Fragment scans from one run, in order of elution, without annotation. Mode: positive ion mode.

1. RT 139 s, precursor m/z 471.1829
top [> 50 %]	471.1838
mid [5–20 %]	118.0688; 147.0448; 149.0567; 158.9954; 172.0646; 175.0968; 176.0723; 200.0799; 206.0901; 234.0821; 235.0925; 238.0061; 250.0533; 259.0652; 261.1172; 267.1608; 268.0684; 281.0999; 382.0783; 395.1393; 398.0890; 420.0416; 421.1571; 438.1192; 441.1740; 444.7705; 468.1549; 469.0970; 469.2086; 469.2565
low [≤ 5 %]	247.0764; 264.0879; 329.0547; 402.1749; 450.1801

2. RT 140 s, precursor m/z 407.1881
top [> 50 %]	407.1881
high [20–50 %]	349.1865
mid [5–20 %]	120.0800; 163.0748; 168.1042; 177.0555; 180.0669; 205.0408; 228.1324; 233.0692; 234.0735; 244.1054; 268.0768; 277.0700; 280.1065; 287.0787; 289.0923; 299.1139; 339.2161; 365.1805; 390.1580; 391.2021; 405.0728; 405.1805
low [≤ 5 %]	147.0789; 168.9760; 207.0352; 219.0099; 242.1508; 252.1316; 253.0688; 260.1118; 289.1208; 297.1206; 304.0800; 405.1145

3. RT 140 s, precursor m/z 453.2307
top [> 50 %]	453.2285
high [20–50 %]	435.2211
mid [5–20 %]	112.9670; 118.8672; 148.9482; 149.0555; 168.0822; 185.0779; 208.1358; 209.0092; 212.0975; 220.0957; 226.0588; 240.0986; 241.1299; 251.1412; 255.0709; 257.0424; 267.1799; 275.0743; 278.1050; 283.1500; 297.1209; 298.0606; 313.1487; 323.0847; 334.1424; 353.1468; 369.6607; 398.1292; 405.0883; 409.1703; 425.1406; 435.1010; 435.1494; 451.2303

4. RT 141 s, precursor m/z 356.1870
top [> 50 %]	356.1823
mid [5–20 %]	84.0804; 105.0390; 130.0509; 130.0705; 138.0536; 152.0703; 163.0883; 165.0996; 172.0378; 185.0633; 207.1898; 209.0846; 211.0799; 214.0318; 223.1436; 241.0753; 254.0463; 269.0829; 273.0658; 273.1249; 275.0434; 276.1191; 284.1130; 296.0982; 301.0441; 311.1139; 331.6725; 336.2063; 338.0869; 339.1423; 341.0638; 341.2124; 354.1333; 354.1942; 354.2246

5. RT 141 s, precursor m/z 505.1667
top [> 50 %]	505.1737
high [20–50 %]	503.2238
mid [5–20 %]	97.0645; 115.0887; 136.0686; 152.0672; 169.0494; 169.0880; 209.0284; 233.0672; 240.0554; 254.9554; 256.0660; 267.1569; 269.0380; 271.1735; 313.1523; 318.0724; 318.0966; 329.1203; 337.1562; 341.1729; 347.1224; 352.9688; 365.1537; 366.0704; 401.2058; 403.0391; 413.1243; 418.0841; 454.4996; 456.2339; 477.9321; 485.1714; 495.6801; 502.2953

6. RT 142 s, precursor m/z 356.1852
top [> 50 %]	356.1816
mid [5–20 %]	139.0634; 148.0645; 159.0939; 181.0452; 181.1702; 188.0716; 199.0681; 219.0229; 225.1242; 228.0670; 251.0320; 255.1298; 258.0539; 267.1222; 273.1146; 280.1042; 285.1127; 311.1251; 345.6581; 354.1418
low [≤ 5 %]	146.0736; 147.0400; 163.0802; 164.9041; 171.0315; 205.0876; 219.0426; 221.1980; 234.1087; 241.0895; 257.1102; 267.0600; 268.1002; 275.1478; 295.0962

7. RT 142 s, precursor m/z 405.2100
top [> 50 %]	347.1670; 405.2088
mid [5–20 %]	112.0857; 119.0491; 123.1151; 150.0667; 160.9878; 161.0938; 175.0557; 202.0754; 202.1402; 206.1374; 213.1168; 215.1331; 220.0840; 225.1123; 228.1083; 232.1216; 249.1111; 263.0070; 265.9971; 293.1437; 297.0847; 308.1194; 311.1536; 313.1339; 318.1514; 320.3281; 336.1034; 348.1677; 351.2152; 369.0733; 371.1167; 389.1368; 403.1533; 403.1947

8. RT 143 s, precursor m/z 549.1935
top [> 50 %]	337.1042; 549.1935
high [20–50 %]	338.1057
mid [5–20 %]	85.0311; 163.0440; 239.1230; 323.6941; 363.1387; 365.1378; 409.1938; 483.1476; 506.1891; 541.2352
low [≤ 5 %]	115.9644; 142.9449; 149.0326; 186.0604; 189.0488; 241.1507; 263.1046; 282.0893; 283.1527; 285.0627; 288.0865; 299.0833; 301.0381; 326.0550; 335.1364; 335.3898; 361.0688; 369.1749; 447.2582; 511.2000; 526.9910; 528.4845; 547.2581

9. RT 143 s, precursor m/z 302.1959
top [> 50 %]	302.1980
mid [5–20 %]	81.0676; 83.0503; 100.0759; 101.0560; 112.0716; 126.0901; 140.0525; 142.0741; 145.0884; 146.0946; 165.0680; 180.1383; 188.0773; 193.1385; 194.0685; 209.0829; 213.0422; 220.1711; 227.0551; 233.0322; 237.0294; 238.1814; 240.0987; 241.0969; 249.1868; 255.0436; 265.1595; 266.1736; 267.2002; 268.0722; 284.1861; 292.1378; 300.1711; 300.1994; 300.6956

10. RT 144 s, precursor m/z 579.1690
top [> 50 %]	267.1559; 337.1049; 579.1627
high [20–50 %]	265.1018; 265.1464; 338.1057; 365.1333
mid [5–20 %]	131.0486; 195.0628; 197.0805; 207.1100; 233.1482; 243.1472; 253.0248; 259.1339; 261.1154; 267.1174; 269.1735; 283.1494; 330.0504; 330.1076; 350.0268; 350.1573; 359.0491; 391.0461; 438.9746; 487.1660; 512.1912; 518.1833; 525.1400; 541.1444; 542.1791; 562.2506; 576.1984; 577.2114; 577.2858

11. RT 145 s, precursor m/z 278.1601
top [> 50 %]	278.1606
mid [5–20 %]	86.0974; 105.0349; 107.0862; 122.0241; 144.0833; 151.1134; 160.9922; 163.0956; 164.0782; 172.0619; 176.0852; 178.0524; 180.0966; 186.0616; 187.1222; 189.1313; 206.0436; 215.0150; 217.1451; 218.1449; 225.0559; 229.1037; 232.1098; 232.1554; 233.1460; 233.1654; 235.0956; 235.1279; 242.1445; 254.0904; 258.0836; 260.1493; 262.1547; 263.0861; 269.0959

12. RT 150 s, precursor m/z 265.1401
top [> 50 %]	207.0983; 265.1387
low [≤ 5 %]	75.0325; 99.0811; 105.0310; 109.1013; 111.0819; 137.0197; 151.1020; 175.1042; 177.0502; 186.0706; 188.0887; 188.1135; 193.1322; 195.0466; 197.0047; 198.7966; 204.0414; 205.1208; 208.1067; 215.0090; 222.9341; 223.0419; 230.0474; 232.1232; 232.1579; 241.0665; 241.0874; 247.1672; 248.0631; 249.0258; 249.0707; 249.1156; 249.1518; 252.0097

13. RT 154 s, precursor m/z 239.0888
top [> 50 %]	239.0882
mid [5–20 %]	117.0383; 123.0742; 163.0715; 167.0690; 211.0319; 221.1135; 235.0874
low [≤ 5 %]	89.0587; 105.0314; 123.0198; 124.1181; 149.0982; 154.9801; 163.0387; 165.0209; 165.0574; 177.0760; 180.0354; 185.0429; 197.0469; 197.0943; 199.0303; 203.1082; 206.1917; 209.0367; 217.0716; 221.1478; 235.0311

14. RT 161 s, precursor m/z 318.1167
top [> 50 %]	149.0598; 150.0636
high [20–50 %]	305.0930; 316.1489
mid [5–20 %]	81.9107; 83.0437; 99.0431; 105.0316; 125.0788; 126.0950; 129.0700; 154.0255; 165.0901; 183.0503; 197.1087; 198.0715; 201.0560; 218.0382; 221.0659; 222.1132; 229.0768; 234.0799; 235.1568; 237.1122; 243.0882; 249.1133; 271.0512; 272.1350; 281.1807; 288.0948; 290.0872; 296.1052; 306.0981; 311.9994; 314.1110

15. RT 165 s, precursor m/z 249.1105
top [> 50 %]	249.1095
mid [5–20 %]	115.0562; 117.0663; 128.0628; 129.0688; 144.0614; 145.0633; 157.0657; 159.0758; 161.0972; 167.0669; 171.0718; 185.0592; 189.0514; 190.0995; 203.0719; 204.0800; 221.1193
low [≤ 5 %]	116.0609; 130.0785; 146.0732; 153.0427; 156.0560; 160.0536; 162.0610; 168.0792; 172.0523; 174.0706; 191.1080; 192.0877; 198.1860; 201.0560; 231.1024; 232.1438; 233.0767; 244.0153

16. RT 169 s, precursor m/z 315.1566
top [> 50 %]	149.0596
high [20–50 %]	315.1574
mid [5–20 %]	105.0349; 150.0633
low [≤ 5 %]	87.0438; 89.0594; 102.0636; 105.0172; 123.0462; 129.0766; 133.0843; 137.0581; 151.0806; 161.0668; 166.0851; 189.0463; 198.0839; 203.0614; 207.0525; 210.1198; 218.0975; 225.0916; 227.1035; 233.0750; 249.1101; 250.9934; 251.0719; 256.0749; 263.1326; 271.1320; 277.0973; 291.1271; 292.1789; 293.1455; 297.0908; 313.1494

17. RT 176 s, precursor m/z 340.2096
top [> 50 %]	89.0594; 133.0855
high [20–50 %]	80.0545; 102.0677; 124.0812; 155.0996; 177.1141; 338.1072
mid [5–20 %]	87.0430; 90.0637; 134.0926; 146.0943; 163.0748; 175.0977; 182.0823; 199.1250; 221.1363
low [≤ 5 %]	107.0689; 111.0738; 115.0863; 116.0713; 117.0930; 122.0561; 164.0677; 177.0738; 178.1166; 190.1187; 199.0879; 199.7617; 222.1475; 253.1462; 289.1293; 323.1314; 324.1848; 338.0562; 338.1676

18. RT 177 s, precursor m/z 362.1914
top [> 50 %]	362.1910
mid [5–20 %]	89.0595; 163.0760; 359.6838
low [≤ 5 %]	99.0420; 105.0322; 133.0874; 134.0906; 149.0984; 166.0894; 177.0818; 177.1119; 181.0757; 188.1084; 189.1123; 191.0780; 199.0897; 199.1226; 218.0800; 221.1391; 240.1625; 254.1446; 264.1626; 289.1515; 307.6836; 325.8186; 337.2111; 360.1283; 360.1763; 360.6872

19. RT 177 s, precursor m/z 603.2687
top [> 50 %]	415.1629
high [20–50 %]	245.0693; 263.0798; 416.1677
mid [5–20 %]	227.0585
low [≤ 5 %]	181.0481; 209.0487; 228.0601; 246.0714; 249.0657; 264.0840; 265.0862; 281.0905; 337.1069; 365.1362; 417.1656; 418.1680; 419.1623; 433.1800; 434.1800

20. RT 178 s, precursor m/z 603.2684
top [> 50 %]	415.1631
high [20–50 %]	245.0672; 263.0796
mid [5–20 %]	227.0562; 416.1694
low [≤ 5 %]	163.0757; 167.0634; 181.0507; 189.0435; 205.0925; 209.0474; 228.0624; 246.0709; 247.0728; 264.0856; 265.0891; 265.1379; 287.1275; 305.1100; 331.1318; 337.1125; 343.1064; 365.1337; 397.1544; 413.1815; 415.1054; 417.1675; 419.1616; 433.1741; 439.1459; 569.2205; 588.2759; 600.2152; 601.1765; 601.2586; 601.2880

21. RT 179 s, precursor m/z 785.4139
top [> 50 %]	785.4139
low [≤ 5 %]	89.0610; 133.0864; 764.4313; 781.4662; 782.4639

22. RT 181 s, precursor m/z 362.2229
top [> 50 %]	89.0601; 133.0854
high [20–50 %]	124.0795; 163.0758; 177.1120
mid [5–20 %]	80.0547; 87.0402; 102.0695; 105.0297; 133.0465; 134.0880; 146.0942; 151.0960; 155.0694; 155.0980; 164.0776; 168.1109; 185.0538; 199.1246; 221.1414; 237.1202; 268.0995
low [≤ 5 %]	131.0694; 132.0558; 135.1015; 161.0555; 164.0419; 201.0731; 201.1257; 256.1612; 263.1291; 309.1968; 338.1075; 347.0825; 355.1252; 359.0909

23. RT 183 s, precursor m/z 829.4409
top [> 50 %]	829.4374
low [≤ 5 %]	89.0593; 107.0450; 137.0445; 145.0108; 167.0719; 191.0403; 206.1230; 219.0773; 221.1381; 237.1271; 250.0844; 254.8072; 262.1825; 263.0774; 367.6554; 371.0876; 372.1479; 372.4466; 431.2076; 437.2286; 466.3166; 501.2154; 506.2361; 511.1730; 512.1919; 534.1404; 609.8478; 636.2433; 720.9805; 808.4806; 825.4902; 826.5010; 827.2951; 827.4745; 827.6171

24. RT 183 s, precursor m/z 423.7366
top [> 50 %]	89.0582; 133.0866; 415.2266
high [20–50 %]	87.0444; 111.0476; 349.1841; 415.7307
mid [5–20 %]	166.0836; 167.0668; 172.9617; 177.1144; 180.1002; 207.0547; 218.1051; 230.1130; 252.1309; 253.1386; 265.1523; 305.1545; 342.1023; 345.1367; 347.1630; 375.2064; 386.1882; 393.2036; 401.1848; 404.1245; 404.2350; 404.7202; 406.6569; 413.2436; 419.2239; 421.2181

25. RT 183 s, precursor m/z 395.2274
top [> 50 %]	89.0595; 133.0854; 166.0892
high [20–50 %]	144.0779; 177.1129; 188.1039
mid [5–20 %]	124.0800; 134.0888; 155.1009; 210.1187; 221.1378; 265.1657; 272.1345; 395.2289
low [≤ 5 %]	80.0556; 102.0700; 111.0418; 137.0592; 151.0935; 164.1055; 168.1037; 231.8813; 232.1245; 254.1417; 261.1327; 285.1035; 287.1751; 309.1819; 331.1785; 337.0987; 373.2232; 384.2332; 393.1841

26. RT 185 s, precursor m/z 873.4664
top [> 50 %]	873.4672
low [≤ 5 %]	99.0402; 115.0729; 116.0724; 133.0844; 137.0583; 155.0611; 175.0944; 209.1350; 269.0806; 270.0929; 272.9961; 295.1350; 331.1201; 338.0699; 342.0511; 356.1696; 391.1022; 391.1673; 405.0413; 437.1230; 444.1326; 477.2310; 499.1983; 533.2789; 544.1897; 595.3555; 625.7037; 657.2019; 822.3116; 852.4930; 867.1783; 869.5139; 870.5253; 871.3562; 871.5079

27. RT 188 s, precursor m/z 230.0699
top [> 50 %]	105.0332; 230.0702
high [20–50 %]	197.0123; 215.0232
mid [5–20 %]	106.0367; 149.0585; 150.0627; 160.9898; 163.0265; 179.0015; 207.0517; 225.0640
low [≤ 5 %]	77.0387; 95.0484; 100.9886; 117.0020; 118.9995; 145.0186; 151.0658; 164.0333; 177.0485; 178.9721; 180.0060; 181.0393; 198.0146; 199.0096; 211.0946; 212.0994; 213.1025; 216.0260; 226.0711

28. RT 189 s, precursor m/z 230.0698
top [> 50 %]	105.0331; 230.0697
high [20–50 %]	197.0118; 215.0220
mid [5–20 %]	106.0358; 145.0153; 149.0591; 150.0619; 160.9917; 179.0003; 181.0376; 207.0532; 225.0646
low [≤ 5 %]	77.0389; 89.0605; 95.0496; 116.9997; 119.0000; 142.9970; 151.0667; 161.9890; 163.0281; 180.0033; 196.9665; 198.0163; 208.0630; 212.0983; 216.0234; 226.0676

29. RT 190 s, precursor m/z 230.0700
top [> 50 %]	230.0690
high [20–50 %]	105.0339; 197.0124; 215.0242
mid [5–20 %]	106.0382; 149.0593; 150.0631; 160.9912; 163.0271; 179.0012; 181.0391; 225.0638
low [≤ 5 %]	77.0382; 93.0684; 110.0609; 117.0001; 118.9979; 137.0089; 145.0140; 151.0642; 157.0731; 161.9898; 162.9862; 175.0463; 177.0442; 195.0433; 198.0198; 200.9420; 207.0563; 207.0841; 212.0940; 223.0286; 227.0528

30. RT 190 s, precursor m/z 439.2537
top [> 50 %]	233.0785
high [20–50 %]	89.0594
mid [5–20 %]	133.0851; 144.0753; 166.0899; 177.1102; 188.1030
low [≤ 5 %]	80.0562; 87.0423; 102.0677; 124.0768; 149.0614; 155.1019; 199.1244; 203.0706; 210.1186; 221.1373; 232.1284; 234.0842; 254.1494; 283.0299; 283.1760; 285.0271; 335.2054; 428.2511; 437.1305; 437.2327; 439.2552

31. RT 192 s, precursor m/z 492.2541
top [> 50 %]	492.2560
mid [5–20 %]	89.0597; 133.0855; 301.0968; 319.1045; 481.2636; 481.7699; 489.2472; 489.7527
low [≤ 5 %]	177.1099; 185.0850; 215.0214; 233.0825; 239.0965; 252.1330; 265.1388; 267.0549; 281.1379; 281.1700; 283.1490; 285.0664; 296.1590; 302.0837; 303.0311; 318.1594; 334.1010; 375.1234; 396.3256; 435.2162; 437.2386; 459.1319; 474.2580; 482.2664; 489.8011; 490.2487; 490.2911

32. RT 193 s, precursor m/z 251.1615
top [> 50 %]	251.1611
low [≤ 5 %]	81.0379; 98.0578; 105.0699; 141.0125; 141.0687; 152.0709; 153.0629; 155.8157; 157.1016; 162.0926; 171.0729; 174.0658; 177.0587; 181.0070; 189.0118; 198.0495; 209.0703; 215.1425; 216.1341; 219.0942; 232.0597; 233.1567; 234.1560; 235.1272; 243.0901; 247.8667; 248.0872

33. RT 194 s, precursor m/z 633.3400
top [> 50 %]	344.1725; 633.3406
high [20–50 %]	343.1650; 622.3470; 630.3332; 630.8348
mid [5–20 %]	89.0597; 133.0855; 285.1614; 345.1745; 469.2583; 512.2344; 622.8513; 623.3513; 631.3428
low [≤ 5 %]	164.0711; 177.1123; 198.1193; 211.1218; 221.1367; 233.0689; 269.1284; 270.1363; 271.1453; 283.1458; 284.1508; 299.1790; 305.1564; 327.1973; 329.1500; 331.1758; 349.1793; 393.2087; 437.2346; 481.2561; 623.8535

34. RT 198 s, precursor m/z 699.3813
top [> 50 %]	699.3787
high [20–50 %]	89.0601; 696.3705; 696.8902
mid [5–20 %]	133.0856; 177.1109; 393.2108; 437.2414; 481.2569; 688.3851; 688.8868; 689.3925; 697.3986
low [≤ 5 %]	87.0457; 131.0694; 173.0800; 195.1231; 199.0968; 239.1488; 251.0760; 259.1160; 277.0933; 305.1518; 327.1951; 331.1714; 349.1783; 353.2107; 371.2276; 375.1983; 415.2478; 438.2367; 525.2906; 657.3641; 689.3036; 696.7100; 697.3188

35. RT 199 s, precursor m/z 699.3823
top [> 50 %]	699.3788
high [20–50 %]	696.3705; 696.8767
mid [5–20 %]	89.0589; 133.0851; 688.3871; 688.8902; 697.3865
low [≤ 5 %]	87.0425; 137.0622; 155.0695; 177.1116; 221.1384; 233.0698; 239.1507; 261.1309; 277.0986; 283.1751; 287.1455; 305.1554; 327.1990; 331.1748; 349.1842; 371.2299; 375.1949; 393.2130; 415.2430; 419.2273; 437.2330; 481.2608; 525.2894; 526.2932; 591.2850; 653.3380; 689.3918; 689.8878

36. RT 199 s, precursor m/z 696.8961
top [> 50 %]	133.0854; 688.3871; 688.8925
high [20–50 %]	89.0594; 177.1108; 689.3892
mid [5–20 %]	87.0426; 217.1046; 221.1358; 233.0724; 239.1492; 251.0788; 283.1779; 287.1481; 305.1564; 321.1792; 327.2007; 331.1766; 349.1805; 371.2274; 375.1949; 391.1923; 393.2099; 437.2362; 481.2624; 525.2879; 569.3157; 644.3615; 677.3883; 685.9094; 686.4092; 686.9092; 687.4243; 689.8914; 694.4185; 694.9299

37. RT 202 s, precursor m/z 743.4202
top [> 50 %]	133.0853; 732.4163; 740.3973; 740.9199; 741.4197
high [20–50 %]	89.0605; 177.1117; 732.9137; 733.4146
mid [5–20 %]	87.0440; 131.0683; 189.0437; 207.0558; 233.0720; 239.1472; 251.0822; 261.1307; 265.1485; 277.0936; 283.1779; 287.1459; 305.1555; 327.2063; 349.1841; 371.2323; 375.1989; 393.2094; 415.2567; 419.2313; 437.2341; 481.2631; 507.2743; 525.2824; 569.3116; 718.3936; 733.9183

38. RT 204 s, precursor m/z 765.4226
top [> 50 %]	765.4198
high [20–50 %]	762.4086; 762.9332
mid [5–20 %]	89.0586; 133.0854; 754.4321; 754.9307; 755.4313; 763.4306
low [≤ 5 %]	87.0436; 155.0733; 175.0963; 177.1107; 199.0938; 233.0721; 261.1312; 277.0945; 287.1454; 305.1593; 327.1991; 349.1878; 375.2008; 391.1970; 393.2078; 415.2611; 437.2372; 438.2353; 463.2515; 481.2600; 525.2904; 569.3131; 570.3193; 613.3433; 732.4129; 740.3965; 755.9249

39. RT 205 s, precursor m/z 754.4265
top [> 50 %]	89.0598; 133.0853; 754.4280
high [20–50 %]	177.1121; 349.1862; 437.2345; 481.2574; 525.2902; 751.9555; 752.4485
mid [5–20 %]	87.0425; 113.0584; 155.0694; 175.0974; 178.1184; 180.1017; 199.0923; 221.1372; 265.1625; 305.1553; 327.2006; 375.2052; 393.2111; 394.2158; 419.2315; 463.2513; 569.3159; 570.3111; 591.3029; 613.3370; 657.3715; 721.4221; 743.4364; 743.9397; 744.4445; 751.4050

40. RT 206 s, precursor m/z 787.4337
top [> 50 %]	787.4316
high [20–50 %]	784.4246; 784.9459; 785.4510
mid [5–20 %]	89.0591; 133.0851; 776.4406; 776.9417
low [≤ 5 %]	87.0437; 175.0980; 177.1118; 221.1357; 261.1284; 277.0946; 283.1760; 305.1593; 327.1990; 349.1854; 371.2300; 375.1993; 393.2089; 415.2503; 437.2327; 459.2798; 481.2571; 482.2599; 525.2868; 526.2927; 569.3147; 613.3521; 754.9146; 762.4020; 777.4475; 777.9470; 783.4702; 784.3373

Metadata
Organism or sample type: Homo sapiens
Mass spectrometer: maXis
Material: feces
Study: Danone fermentation study
